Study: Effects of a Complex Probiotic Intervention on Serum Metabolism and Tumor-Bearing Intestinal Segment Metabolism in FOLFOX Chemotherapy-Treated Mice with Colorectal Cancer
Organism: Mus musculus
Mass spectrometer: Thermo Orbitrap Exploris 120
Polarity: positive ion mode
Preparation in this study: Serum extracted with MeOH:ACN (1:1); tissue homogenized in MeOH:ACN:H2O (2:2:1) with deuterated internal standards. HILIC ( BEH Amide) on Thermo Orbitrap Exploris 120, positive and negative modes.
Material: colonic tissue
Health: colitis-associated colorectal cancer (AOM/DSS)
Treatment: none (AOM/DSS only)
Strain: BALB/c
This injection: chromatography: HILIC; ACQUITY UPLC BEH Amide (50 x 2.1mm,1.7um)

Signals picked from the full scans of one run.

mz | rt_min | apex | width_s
240.180 | 0.46 | 5.9e6 | 3
283.129 | 0.46 | 3.5e6 | 3
233.078 | 0.46 | 3.4e6 | 3
437.302 | 0.46 | 2.9e6 | 4
123.055 | 0.47 | 1.4e8 | 3
127.080 | 0.47 | 7.1e6 | 3
151.096 | 0.47 | 2.4e6 | 3
161.092 | 0.48 | 1.5e7 | 4
120.065 | 0.48 | 5.1e6 | 3
239.149 | 0.48 | 4.9e6 | 3
411.287 | 0.48 | 3.4e6 | 4
191.102 | 0.50 | 6.6e6 | 5
300.290 | 0.50 | 5.8e6 | 3
235.108 | 0.50 | 4.0e6 | 3
282.279 | 0.50 | 3.1e6 | 3
227.175 | 0.51 | 4.3e6 | 3
274.176 | 0.51 | 3.0e6 | 3
205.118 | 0.51 | 2.8e6 | 3
344.228 | 0.52 | 3.0e6 | 3
388.254 | 0.54 | 3.6e6 | 3
187.107 | 0.54 | 2.6e6 | 3
86.060 | 0.55 | 2.8e6 | 3
74.096 | 0.56 | 1.8e7 | 9
244.263 | 0.56 | 4.8e6 | 3
432.280 | 0.56 | 3.3e6 | 3
177.087 | 0.57 | 5.9e6 | 3
792.589 | 0.58 | 3.9e7 | 3
790.573 | 0.58 | 2.9e7 | 3
818.604 | 0.58 | 2.3e7 | 3
858.599 | 0.58 | 1.3e7 | 3
820.620 | 0.58 | 1.2e7 | 3
854.568 | 0.58 | 1.0e7 | 3
886.631 | 0.58 | 9.5e6 | 3
816.589 | 0.58 | 8.5e6 | 3
864.646 | 0.58 | 8.4e6 | 3
822.637 | 0.58 | 8.2e6 | 3
860.613 | 0.58 | 7.5e6 | 3
856.583 | 0.58 | 6.9e6 | 3
862.630 | 0.58 | 6.6e6 | 3
476.306 | 0.58 | 3.1e6 | 3
890.661 | 0.58 | 2.8e6 | 3
882.599 | 0.58 | 2.6e6 | 3
892.677 | 0.58 | 2.4e6 | 3
834.599 | 0.59 | 6.9e7 | 3
766.573 | 0.59 | 6.2e7 | 3
794.604 | 0.59 | 5.8e7 | 3
836.613 | 0.59 | 3.5e7 | 3
832.583 | 0.59 | 2.6e7 | 3
774.542 | 0.59 | 2.1e7 | 3
838.629 | 0.59 | 1.9e7 | 3
776.557 | 0.59 | 1.5e7 | 3
830.568 | 0.59 | 1.2e7 | 3
780.589 | 0.59 | 3.5e6 | 3
772.526 | 0.59 | 3.4e6 | 3
85.175 | 0.59 | 3.0e6 | 3
88.290 | 0.59 | 2.6e6 | 3
810.598 | 0.60 | 3.2e8 | 3
808.583 | 0.60 | 1.3e8 | 3
806.568 | 0.60 | 1.0e8 | 3
748.527 | 0.60 | 3.6e7 | 3
750.542 | 0.60 | 3.6e7 | 3
768.588 | 0.60 | 3.2e7 | 3
752.557 | 0.60 | 2.2e7 | 3
90.067 | 0.60 | 1.4e7 | 3
89.843 | 0.60 | 5.3e6 | 3
848.555 | 0.60 | 4.2e6 | 3
89.955 | 0.60 | 2.5e6 | 3
782.568 | 0.61 | 5.3e8 | 3
332.331 | 0.61 | 1.1e8 | 3
724.527 | 0.61 | 4.2e7 | 3
86.953 | 0.61 | 2.5e7 | 3
87.064 | 0.61 | 1.2e7 | 3
804.551 | 0.61 | 1.2e7 | 3
796.582 | 0.61 | 8.1e6 | 3
820.524 | 0.61 | 6.8e6 | 3
742.574 | 0.61 | 3.6e6 | 4
772.620 | 0.61 | 3.2e6 | 3
304.299 | 0.62 | 4.8e8 | 3
786.598 | 0.62 | 1.6e8 | 4
780.552 | 0.62 | 1.8e7 | 5
792.551 | 0.62 | 8.1e6 | 5
790.536 | 0.62 | 4.4e6 | 5
87.512 | 0.62 | 3.1e6 | 4
84.397 | 0.62 | 3.0e6 | 2
91.054 | 0.62 | 2.6e6 | 3
87.288 | 0.62 | 2.4e6 | 4
768.552 | 0.64 | 2.3e7 | 8
746.605 | 0.64 | 2.3e7 | 5
766.536 | 0.64 | 1.1e7 | 5
744.590 | 0.64 | 8.9e6 | 5
87.176 | 0.64 | 4.7e6 | 3
774.597 | 0.64 | 3.1e6 | 5
758.568 | 0.65 | 4.5e8 | 5
760.581 | 0.65 | 2.5e8 | 5
764.521 | 0.65 | 1.1e7 | 5
84.397 | 0.65 | 1.0e7 | 5
84.510 | 0.65 | 8.8e6 | 5
772.583 | 0.65 | 6.4e6 | 5
84.621 | 0.65 | 4.3e6 | 5
754.537 | 0.65 | 3.9e6 | 5
284.331 | 0.65 | 3.6e6 | 3
798.537 | 0.65 | 3.6e6 | 4
756.553 | 0.66 | 2.0e7 | 5
740.522 | 0.66 | 1.2e7 | 7
718.574 | 0.66 | 7.6e6 | 7
796.524 | 0.66 | 5.4e6 | 5
81.395 | 0.66 | 2.8e6 | 2
732.553 | 0.67 | 6.7e7 | 7
746.567 | 0.67 | 8.1e6 | 7
720.589 | 0.67 | 6.6e6 | 11
342.336 | 0.67 | 4.6e6 | 3
702.543 | 0.67 | 3.8e6 | 11
734.568 | 0.68 | 1.3e8 | 9
744.552 | 0.68 | 1.3e7 | 7
742.537 | 0.68 | 9.7e6 | 7
730.537 | 0.68 | 8.5e6 | 6
81.619 | 0.68 | 6.1e6 | 8
720.552 | 0.69 | 9.2e6 | 7
285.289 | 0.69 | 2.4e6 | 4
716.522 | 0.70 | 8.0e6 | 7
718.536 | 0.70 | 6.2e6 | 7
706.537 | 0.71 | 2.8e7 | 7
704.522 | 0.72 | 3.4e6 | 6
74.096 | 0.76 | 1.3e7 | 6
320.294 | 0.81 | 2.5e6 | 4
74.096 | 0.87 | 1.4e7 | 9
230.248 | 0.87 | 8.7e6 | 5
154.097 | 0.90 | 8.0e6 | 5
218.113 | 0.91 | 3.2e6 | 4
232.129 | 1.02 | 3.1e6 | 5
353.232 | 1.08 | 6.2e6 | 8
136.062 | 1.08 | 3.1e6 | 3
74.096 | 1.09 | 1.4e7 | 12
713.066 | 1.17 | 2.0e7 | 11
711.069 | 1.17 | 1.7e7 | 11
717.060 | 1.17 | 9.0e6 | 11
709.072 | 1.17 | 8.8e6 | 11
338.050 | 1.17 | 3.6e6 | 11
340.047 | 1.17 | 2.7e6 | 11
177.043 | 1.17 | 2.4e6 | 11
179.040 | 1.17 | 2.4e6 | 11
137.045 | 1.22 | 1.6e8 | 2
114.066 | 1.23 | 2.0e7 | 2
273.084 | 1.24 | 7.5e6 | 5
137.038 | 1.25 | 2.5e6 | 3
137.045 | 1.29 | 3.0e8 | 6
268.104 | 1.29 | 6.7e7 | 5
114.066 | 1.29 | 2.2e7 | 5
239.106 | 1.29 | 5.0e6 | 3
138.043 | 1.29 | 4.1e6 | 6
182.103 | 1.30 | 1.3e7 | 6
175.001 | 1.30 | 6.9e6 | 5
159.028 | 1.30 | 4.5e6 | 6
250.104 | 1.30 | 4.3e6 | 6
279.170 | 1.32 | 2.8e6 | 5
533.325 | 1.36 | 4.3e6 | 4
343.295 | 1.38 | 1.0e8 | 6
74.096 | 1.38 | 1.5e7 | 5
240.232 | 1.38 | 1.1e7 | 6
74.096 | 1.42 | 1.5e7 | 5
454.389 | 1.43 | 6.2e6 | 5
448.342 | 1.48 | 2.4e7 | 5
245.186 | 1.49 | 9.7e6 | 7
452.373 | 1.49 | 4.9e6 | 5
198.062 | 1.49 | 3.7e6 | 4
450.358 | 1.49 | 3.3e6 | 5
750.542 | 1.49 | 2.4e6 | 25
428.373 | 1.50 | 3.3e7 | 5
102.128 | 1.51 | 6.6e6 | 35
768.553 | 1.51 | 5.7e6 | 27
724.527 | 1.51 | 4.3e6 | 26
752.558 | 1.51 | 3.4e6 | 26
426.357 | 1.52 | 3.8e7 | 5
74.096 | 1.52 | 1.6e7 | 7
74.096 | 1.54 | 1.6e7 | 3
414.357 | 1.55 | 2.9e6 | 4
424.342 | 1.56 | 1.7e7 | 4
133.072 | 1.56 | 3.1e6 | 4
141.999 | 1.57 | 2.4e6 | 4
400.341 | 1.59 | 1.1e8 | 4
813.682 | 1.61 | 5.5e7 | 5
734.569 | 1.61 | 2.0e7 | 29
835.665 | 1.61 | 2.5e6 | 6
811.667 | 1.62 | 5.1e7 | 5
809.652 | 1.62 | 6.8e6 | 5
398.326 | 1.62 | 6.5e6 | 5
744.553 | 1.62 | 2.6e6 | 27
799.668 | 1.62 | 2.6e6 | 5
833.650 | 1.62 | 2.4e6 | 5
74.096 | 1.63 | 1.7e7 | 7
785.652 | 1.63 | 8.5e6 | 5
787.666 | 1.63 | 3.7e6 | 5
386.326 | 1.63 | 2.8e6 | 3
783.636 | 1.64 | 4.9e6 | 5
757.622 | 1.66 | 8.7e6 | 5
759.636 | 1.66 | 6.6e6 | 6
372.310 | 1.67 | 1.6e7 | 3
140.002 | 1.69 | 2.4e6 | 43
731.605 | 1.70 | 4.9e7 | 4
74.096 | 1.70 | 1.7e7 | 4
